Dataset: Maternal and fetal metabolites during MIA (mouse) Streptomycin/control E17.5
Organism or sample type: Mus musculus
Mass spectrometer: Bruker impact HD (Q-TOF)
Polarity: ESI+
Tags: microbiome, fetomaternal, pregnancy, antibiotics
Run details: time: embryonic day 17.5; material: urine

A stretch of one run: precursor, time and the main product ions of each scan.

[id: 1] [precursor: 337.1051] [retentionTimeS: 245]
MZ	Abundance
176.985	95
214.992	99
240.050	175
242.012	133
255.073	145
258.968	114
261.066	99
272.892	103
287.121	91
288.109	118
303.884	91
319.285	95
335.163	118
337.103	1000

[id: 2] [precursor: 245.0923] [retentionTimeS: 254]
MZ	Abundance
76.042	60
109.103	46
112.044	87
115.058	104
123.117	62
142.057	58
152.114	44
168.084	46
170.059	1000
171.065	104
172.072	87
173.038	46
178.122	54
218.170	54

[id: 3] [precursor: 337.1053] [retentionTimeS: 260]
MZ	Abundance
151.095	100
174.091	108
177.089	112
227.090	104
228.085	151
250.106	135
255.062	339
256.074	247
278.135	147
279.116	104
310.884	124
315.131	120
335.024	135
337.102	1000

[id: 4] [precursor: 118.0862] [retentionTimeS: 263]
MZ	Abundance
85.937	50
118.085	1000

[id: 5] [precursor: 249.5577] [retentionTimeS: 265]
MZ	Abundance
107.048	251
123.043	329
168.044	139
198.042	134
207.017	385
207.051	125
209.049	125
229.049	186
232.996	177
233.126	130
233.152	234
238.053	1000
238.095	139
243.101	212

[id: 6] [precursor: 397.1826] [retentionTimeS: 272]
MZ	Abundance
84.073	110
175.112	110
268.894	119
301.176	145
312.236	128
317.071	106
317.985	106
321.020	101
331.083	198
337.102	159
346.137	119
362.050	141
373.097	106
397.185	1000

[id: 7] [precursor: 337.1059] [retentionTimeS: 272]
MZ	Abundance
119.019	54
176.028	64
234.958	57
242.917	61
247.169	71
253.001	103
255.067	130
256.066	103
260.064	69
263.103	59
270.915	84
271.059	74
330.137	57
337.102	1000

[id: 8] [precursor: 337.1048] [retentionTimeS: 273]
MZ	Abundance
143.063	97
163.110	105
181.068	114
195.243	118
234.927	114
255.070	240
271.027	114
278.065	127
279.316	110
285.086	101
291.021	165
315.055	114
335.245	177
337.105	1000

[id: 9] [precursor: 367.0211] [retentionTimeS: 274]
MZ	Abundance
152.042	157
205.017	112
218.090	116
223.027	149
236.064	112
266.153	104
285.081	123
287.069	463
288.066	112
321.029	104
351.098	104
364.371	131
365.131	250
367.024	1000

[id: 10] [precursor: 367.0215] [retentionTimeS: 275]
MZ	Abundance
161.002	45
203.061	61
225.130	55
228.033	70
251.048	45
285.079	70
287.072	346
288.068	84
325.217	53
327.074	61
358.919	53
365.094	61
365.137	137
367.024	1000

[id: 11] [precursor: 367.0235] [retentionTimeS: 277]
MZ	Abundance
113.058	255
195.022	112
279.989	124
287.065	518
287.904	92
288.076	131
292.162	96
315.177	96
341.067	124
346.918	147
351.198	96
365.136	251
365.188	127
367.025	1000

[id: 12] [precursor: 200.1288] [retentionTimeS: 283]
MZ	Abundance
76.040	72
97.968	66
106.991	75
125.094	117
135.945	160
139.111	75
154.120	90
158.000	66
159.119	96
175.957	75
177.966	57
178.001	66
183.097	157
200.126	1000

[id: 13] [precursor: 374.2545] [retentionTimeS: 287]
MZ	Abundance
83.021	40
95.087	58
127.112	65
135.115	252
153.126	89
171.142	50
270.706	45
297.164	68
298.165	56
314.979	44
353.063	44
372.167	65
372.675	47
374.253	1000

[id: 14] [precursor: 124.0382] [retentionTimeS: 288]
MZ	Abundance
84.960	129
90.944	123
113.963	135
124.040	1000

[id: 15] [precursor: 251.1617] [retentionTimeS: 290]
MZ	Abundance
136.007	41
163.110	79
191.114	103
204.069	52
207.029	52
226.917	89
233.086	82
251.161	1000

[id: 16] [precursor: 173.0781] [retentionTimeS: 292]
MZ	Abundance
88.013	172
101.024	94
112.979	53
129.059	70
131.997	86
132.934	49
140.030	111
150.012	316
160.053	94
173.077	1000

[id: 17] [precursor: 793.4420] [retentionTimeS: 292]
MZ	Abundance
86.098	164
173.126	78
187.110	79
201.120	75
229.119	71
247.123	67
369.210	54
548.277	52
670.384	72
670.886	55
671.389	96
727.908	53
784.450	85
793.444	1000

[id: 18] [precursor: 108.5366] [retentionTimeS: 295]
MZ	Abundance
86.005	96
87.005	161
96.010	190
98.511	1000

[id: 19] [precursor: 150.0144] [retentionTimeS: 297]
MZ	Abundance
88.948	120
89.060	161
97.007	134
99.004	198
108.053	74
122.017	101
131.974	97
140.955	129
146.030	171
146.111	51
150.010	1000

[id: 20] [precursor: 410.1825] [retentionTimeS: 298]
MZ	Abundance
85.028	99
140.064	115
161.095	185
190.073	118
218.118	869
229.040	118
232.093	112
232.134	134
234.150	901
235.150	236
236.168	131
323.094	96
394.143	105
410.181	1000

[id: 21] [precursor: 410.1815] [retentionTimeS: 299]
MZ	Abundance
83.017	97
161.095	138
189.090	168
197.047	142
218.121	336
221.086	116
234.150	545
235.152	183
271.140	108
304.054	119
306.949	108
336.213	101
346.990	112
410.183	1000

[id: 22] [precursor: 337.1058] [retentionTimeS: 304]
MZ	Abundance
150.055	86
198.933	108
205.083	71
208.074	48
210.923	63
250.949	93
255.091	60
261.045	142
279.033	67
305.928	48
335.212	82
337.109	1000

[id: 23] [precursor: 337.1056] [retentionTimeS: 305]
MZ	Abundance
111.078	103
129.074	76
171.110	93
174.827	86
183.046	82
207.024	107
215.965	72
221.032	93
234.916	69
240.162	82
255.070	103
321.215	86
335.218	72
337.105	1000

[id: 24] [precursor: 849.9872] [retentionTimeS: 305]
MZ	Abundance
86.095	93
168.000	100
185.166	339
213.162	176
282.186	133
596.307	93
631.988	93
676.983	93
807.621	140
807.884	100
808.007	1000
808.972	143
809.015	156
849.978	764

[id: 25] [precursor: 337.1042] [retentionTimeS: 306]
MZ	Abundance
89.061	76
158.927	90
161.023	101
177.024	72
233.968	101
266.084	97
266.952	76
278.990	90
292.949	83
308.009	112
316.046	72
335.149	116
335.231	83
337.102	1000

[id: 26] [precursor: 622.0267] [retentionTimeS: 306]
MZ	Abundance
208.987	104
288.934	106
350.086	83
371.973	99
374.999	78
415.974	66
446.789	80
477.987	87
488.896	71
518.761	80
540.010	123
616.728	80
619.123	78
622.029	1000

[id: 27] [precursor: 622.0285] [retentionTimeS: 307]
MZ	Abundance
117.059	91
133.982	66
170.945	94
232.927	80
287.952	171
326.963	69
337.101	88
349.957	69
352.947	66
460.891	74
479.982	69
581.379	77
616.468	110
622.032	1000

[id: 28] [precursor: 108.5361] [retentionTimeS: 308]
MZ	Abundance
78.000	107
89.508	122
95.085	54
98.511	1000

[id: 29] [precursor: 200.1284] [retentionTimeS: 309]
MZ	Abundance
83.083	181
88.074	106
114.944	97
125.094	942
126.099	270
135.116	119
137.058	133
158.968	195
163.131	133
176.001	146
176.970	177
178.987	102
194.995	142
200.127	1000

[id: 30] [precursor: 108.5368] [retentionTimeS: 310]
MZ	Abundance
87.003	275
89.508	147
95.511	128
96.010	104
97.515	104
97.607	48
98.512	1000
99.015	96
106.519	76

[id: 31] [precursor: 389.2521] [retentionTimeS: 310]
MZ	Abundance
163.038	120
174.119	108
183.978	125
189.170	173
280.164	116
310.924	112
330.898	100
340.862	100
346.978	88
359.904	104
369.210	137
380.992	88
387.208	157
389.253	1000

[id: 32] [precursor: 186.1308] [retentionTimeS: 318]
MZ	Abundance
113.963	152
116.997	155
127.095	184
145.108	129
154.963	77
163.004	223
163.114	1000
164.117	197
164.980	168
177.981	77
181.013	194
181.126	252
182.128	123
186.128	532

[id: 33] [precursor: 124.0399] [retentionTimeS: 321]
MZ	Abundance
90.528	66
124.039	1000

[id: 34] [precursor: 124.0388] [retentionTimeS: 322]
MZ	Abundance
106.031	105
124.041	1000

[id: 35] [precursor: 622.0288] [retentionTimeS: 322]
MZ	Abundance
125.995	70
134.963	75
204.976	142
234.016	67
242.005	70
244.939	77
270.998	70
291.942	67
364.777	80
367.018	82
378.840	82
393.980	99
515.829	75
622.032	1000

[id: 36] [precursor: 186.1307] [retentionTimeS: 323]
MZ	Abundance
75.023	131
84.955	149
140.107	98
144.990	87
146.962	73
147.083	87
163.002	393
163.114	1000
164.117	95
181.004	113
181.129	142
182.136	120
183.781	113
186.130	771

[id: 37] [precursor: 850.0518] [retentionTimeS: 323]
MZ	Abundance
156.096	86
245.940	86
254.974	100
256.080	89
308.947	86
451.958	109
538.760	103
568.240	92
585.486	103
635.972	129
695.995	129
808.000	1000
809.001	235
850.047	281

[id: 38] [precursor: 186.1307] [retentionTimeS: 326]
MZ	Abundance
75.027	111
84.959	91
117.987	99
119.979	123
127.095	221
145.106	91
163.006	95
163.115	1000
163.937	202
170.106	99
181.007	123
181.124	146
181.949	190
186.133	399

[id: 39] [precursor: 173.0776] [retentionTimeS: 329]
MZ	Abundance
104.009	74
109.104	67
115.955	85
132.003	415
150.016	1000
151.016	70
155.142	52
156.973	70
173.077	626

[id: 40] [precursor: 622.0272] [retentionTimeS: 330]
MZ	Abundance
192.094	85
204.977	57
229.949	109
240.913	57
244.927	57
253.197	55
271.931	97
351.953	83
419.896	92
478.946	59
503.005	62
510.819	57
558.019	83
622.031	1000

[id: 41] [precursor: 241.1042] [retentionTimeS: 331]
MZ	Abundance
147.119	62
154.150	80
156.998	148
158.964	62
168.928	62
175.004	77
178.014	68
199.029	133
201.088	71
207.182	77
217.074	52
241.105	1000

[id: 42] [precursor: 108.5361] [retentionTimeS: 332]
MZ	Abundance
86.956	218
87.006	1000
97.011	204
98.025	184
105.012	204
105.031	245

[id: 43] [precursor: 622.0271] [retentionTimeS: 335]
MZ	Abundance
227.957	43
245.997	48
257.061	53
267.927	41
331.957	56
348.342	46
350.935	41
352.937	49
444.852	68
475.990	121
506.771	58
539.922	46
540.006	97
622.027	1000

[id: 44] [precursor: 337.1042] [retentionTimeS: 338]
MZ	Abundance
85.031	73
151.093	88
154.051	60
158.966	65
173.056	60
240.990	93
251.075	60
252.937	67
252.957	96
256.007	70
278.210	78
298.002	88
335.224	145
337.104	1000

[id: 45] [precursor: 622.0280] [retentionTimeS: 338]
MZ	Abundance
176.990	66
245.946	60
246.909	70
274.936	126
287.947	93
311.946	78
371.984	68
453.107	78
498.879	66
540.017	80
552.857	60
555.873	66
558.012	80
622.030	1000

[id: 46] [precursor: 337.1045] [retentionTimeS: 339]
MZ	Abundance
83.021	82
95.079	60
158.970	145
173.011	68
214.921	82
255.012	74
255.069	77
261.138	68
264.007	88
277.008	93
330.924	63
331.857	66
335.257	82
337.103	1000

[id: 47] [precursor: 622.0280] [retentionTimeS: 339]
MZ	Abundance
185.948	76
250.915	74
270.906	66
287.944	191
289.942	104
349.964	112
372.913	71
396.926	86
422.342	69
427.289	81
455.978	79
540.018	86
620.429	71
622.028	1000

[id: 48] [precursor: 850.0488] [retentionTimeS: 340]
MZ	Abundance
143.054	71
211.974	60
246.917	71
441.900	65
487.343	67
524.970	69
529.930	65
675.936	80
675.992	105
741.828	65
807.998	1000
808.220	62
809.022	170
833.947	62

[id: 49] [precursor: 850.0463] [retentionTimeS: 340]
MZ	Abundance
227.926	74
236.962	53
246.920	110
544.615	55
582.892	57
583.953	71
675.973	81
692.782	53
760.862	64
793.161	60
793.857	53
808.001	1000
808.993	95
850.049	353

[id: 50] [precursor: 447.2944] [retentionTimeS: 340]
MZ	Abundance
134.933	51
172.855	73
181.075	58
264.918	80
289.214	47
323.908	58
328.911	53
373.011	69
385.203	47
385.246	69
403.046	106
404.969	53
406.938	60
447.294	1000

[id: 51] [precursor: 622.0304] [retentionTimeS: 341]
MZ	Abundance
199.038	74
245.926	117
247.175	68
247.931	81
269.938	110
274.935	102
289.940	55
296.953	62
319.217	57
353.954	57
373.966	59
424.934	57
540.005	70
622.031	1000

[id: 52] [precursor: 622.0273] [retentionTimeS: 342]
MZ	Abundance
87.055	57
246.003	63
250.903	65
258.859	54
371.119	76
386.987	59
413.970	111
436.004	57
449.342	81
455.992	100
468.766	59
480.913	74
492.856	61
622.031	1000

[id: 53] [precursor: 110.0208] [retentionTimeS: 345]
MZ	Abundance
87.004	1000
87.988	212
88.023	164
91.028	185
96.011	493
97.009	219
99.014	527
99.950	116
100.112	110

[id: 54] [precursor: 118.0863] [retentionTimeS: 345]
MZ	Abundance
93.058	194
118.086	1000

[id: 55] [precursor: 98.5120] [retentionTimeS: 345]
MZ	Abundance
81.957	275
87.004	942
88.004	420
95.013	638
96.010	1000

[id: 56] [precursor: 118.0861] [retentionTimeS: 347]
MZ	Abundance
106.018	65
118.086	1000

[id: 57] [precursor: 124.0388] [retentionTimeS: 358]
MZ	Abundance
83.019	163
84.959	133
113.964	89
124.039	1000

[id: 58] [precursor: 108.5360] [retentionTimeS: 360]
MZ	Abundance
75.070	1000
86.006	600
87.002	244
98.024	400

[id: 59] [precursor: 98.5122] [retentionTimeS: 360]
MZ	Abundance
87.007	308
96.508	80
98.512	1000

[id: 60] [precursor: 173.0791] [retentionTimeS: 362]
MZ	Abundance
132.003	269
132.953	105
141.026	121
149.945	62
149.962	89
150.014	1000
165.010	163
171.115	54
173.075	650

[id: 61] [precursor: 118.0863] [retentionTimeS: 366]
MZ	Abundance
106.023	85
115.996	52
118.085	1000

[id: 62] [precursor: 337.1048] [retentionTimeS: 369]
MZ	Abundance
80.946	90
132.959	95
153.127	109
189.058	114
224.239	124
232.920	114
251.947	81
278.881	167
280.195	90
282.240	90
291.888	76
330.045	119
335.220	143
337.107	1000

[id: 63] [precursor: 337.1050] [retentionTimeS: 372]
MZ	Abundance
179.106	100
199.029	74
227.138	70
242.930	130
246.952	91
252.090	104
273.005	126
279.025	65
279.179	104
298.033	96
314.895	91
318.998	126
335.222	400
337.106	1000

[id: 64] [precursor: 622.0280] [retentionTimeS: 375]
MZ	Abundance
225.933	59
232.042	68
236.955	100
311.946	70
312.150	59
397.889	73
413.983	68
432.974	66
438.170	59
457.900	77
480.483	66
505.879	86
517.020	59
622.028	1000

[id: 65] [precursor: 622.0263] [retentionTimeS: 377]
MZ	Abundance
84.962	64
312.154	62
334.944	57
393.973	55
413.974	75
475.988	57
507.843	73
520.868	117
522.808	55
540.006	68
554.876	66
599.873	66
602.026	60
622.029	1000

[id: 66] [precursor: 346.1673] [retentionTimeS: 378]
MZ	Abundance
109.063	68
113.055	46
126.024	58
178.903	52
179.143	1000
180.109	68
180.144	80
205.007	48
211.979	56
221.151	48
244.955	62
298.918	50
300.954	58
346.170	514

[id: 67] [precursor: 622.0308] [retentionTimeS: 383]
MZ	Abundance
185.948	119
211.143	86
245.933	89
247.914	89
270.924	95
289.848	83
413.981	98
436.199	83
448.797	83
455.977	92
463.027	128
518.859	98
558.020	98
622.024	1000

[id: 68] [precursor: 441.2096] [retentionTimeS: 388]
MZ	Abundance
180.057	107
184.984	117
194.973	107
203.058	107
246.897	107
257.955	112
274.922	159
312.155	135
314.970	131
338.931	173
356.225	112
393.936	173
439.252	122
441.212	1000

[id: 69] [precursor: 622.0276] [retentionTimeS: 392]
MZ	Abundance
158.968	87
188.957	84
206.981	101
224.985	92
268.950	87
274.930	92
454.045	84
462.945	81
462.977	84
512.260	112
558.028	134
559.186	92
605.391	95
622.031	1000

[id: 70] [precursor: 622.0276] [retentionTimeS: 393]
MZ	Abundance
225.934	119
245.936	134
294.186	141
296.267	130
338.109	126
390.811	100
408.008	123
422.164	130
447.865	104
477.993	119
536.117	104
539.993	190
540.060	164
622.029	1000

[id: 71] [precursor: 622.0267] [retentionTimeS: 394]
MZ	Abundance
158.961	91
227.931	99
240.870	131
241.947	135
244.928	95
248.918	95
267.133	123
314.032	115
328.975	123
352.377	91
428.876	103
578.869	167
582.412	95
622.023	1000

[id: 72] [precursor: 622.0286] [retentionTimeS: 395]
MZ	Abundance
203.108	69
245.936	124
246.931	83
285.951	69
289.930	101
334.903	86
460.904	75
504.904	124
518.937	80
541.051	101
559.899	86
564.989	83
580.865	75
622.028	1000

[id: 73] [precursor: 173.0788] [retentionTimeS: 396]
MZ	Abundance
104.010	112
132.007	64
133.009	96
147.061	120
149.947	152
150.013	792
154.986	120
161.109	184
167.950	72
173.078	1000

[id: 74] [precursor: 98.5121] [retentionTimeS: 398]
MZ	Abundance
87.004	484
90.946	177
96.008	1000

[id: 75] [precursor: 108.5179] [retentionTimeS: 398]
MZ	Abundance
87.002	1000
96.010	532
98.015	1000

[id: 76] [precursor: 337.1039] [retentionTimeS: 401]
MZ	Abundance
83.024	83
125.022	102
157.020	83
158.925	94
208.972	87
230.981	87
250.939	106
275.261	83
277.186	177
291.197	94
292.960	83
296.998	94
335.217	291
337.105	1000

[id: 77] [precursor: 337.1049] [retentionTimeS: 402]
MZ	Abundance
98.987	121
125.024	142
125.984	121
142.025	101
149.026	142
163.028	93
165.043	109
184.972	97
201.161	93
278.185	85
317.148	121
334.988	150
335.218	445
337.104	1000

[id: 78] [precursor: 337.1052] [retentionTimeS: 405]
MZ	Abundance
133.083	135
153.017	74
179.033	135
210.930	64
222.108	64
231.887	67
261.149	89
277.215	50
287.113	99
290.901	89
315.006	64
330.921	82
335.219	433
337.103	1000

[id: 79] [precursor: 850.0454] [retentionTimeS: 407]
MZ	Abundance
80.947	55
126.028	60
129.099	58
276.863	53
283.104	55
284.909	51
299.926	84
437.217	64
468.912	51
704.333	49
758.913	58
808.000	1000
808.998	124
850.048	222

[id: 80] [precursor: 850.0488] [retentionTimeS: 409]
MZ	Abundance
140.982	99
314.129	102
451.952	168
472.754	128
563.967	164
647.316	102
655.968	128
659.694	99
728.799	113
807.999	1000
808.151	99
808.212	161
809.008	369
850.058	387

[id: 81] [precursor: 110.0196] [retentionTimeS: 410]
MZ	Abundance
87.003	1000
87.068	122
90.951	141
96.009	827
97.030	147
98.013	481
99.012	455
106.014	173
107.030	186

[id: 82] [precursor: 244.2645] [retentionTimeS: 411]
MZ	Abundance
162.962	92
167.103	107
185.036	89
188.975	80
200.964	59
206.135	101
207.837	62
226.150	77
244.264	1000

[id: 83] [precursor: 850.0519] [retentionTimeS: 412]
MZ	Abundance
175.984	90
185.134	103
185.175	98
280.771	82
357.152	82
365.132	113
643.379	82
654.860	84
695.983	111
786.873	90
807.896	132
807.997	1000
808.986	190
850.047	662

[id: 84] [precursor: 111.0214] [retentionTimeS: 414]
MZ	Abundance
87.002	1000
88.024	340
89.024	330
96.009	264
97.002	340
99.007	377
105.001	283
106.014	189
109.021	509

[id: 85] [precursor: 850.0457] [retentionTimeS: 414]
MZ	Abundance
83.023	73
132.988	86
199.015	81
325.149	81
359.947	84
594.834	116
623.692	101
675.998	111
695.989	84
767.720	86
807.997	1000
846.669	84
847.791	147
850.046	489

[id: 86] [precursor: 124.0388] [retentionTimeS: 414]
MZ	Abundance
102.971	83
124.040	1000

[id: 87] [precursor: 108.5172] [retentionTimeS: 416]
MZ	Abundance
77.999	127
97.009	82
98.512	1000
98.619	78

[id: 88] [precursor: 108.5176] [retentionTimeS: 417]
MZ	Abundance
86.007	303
86.989	348
87.006	1000
96.010	561

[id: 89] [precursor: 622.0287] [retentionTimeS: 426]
MZ	Abundance
83.020	63
227.947	57
271.004	49
345.161	53
349.025	55
350.956	57
351.950	51
393.971	49
448.662	96
500.882	55
520.862	57
558.019	69
619.404	55
622.034	1000

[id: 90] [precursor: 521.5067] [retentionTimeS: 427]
MZ	Abundance
195.003	167
237.147	136
283.944	127
313.940	177
377.799	127
432.240	127
442.881	149
447.254	158
485.525	167
498.494	290
499.000	145
507.495	1000
507.997	163
516.995	127

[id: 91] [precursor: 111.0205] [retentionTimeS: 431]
MZ	Abundance
87.005	1000
95.942	150
96.009	637
97.011	451
99.013	523
100.030	192
100.109	140
106.013	679
108.017	171
111.020	311
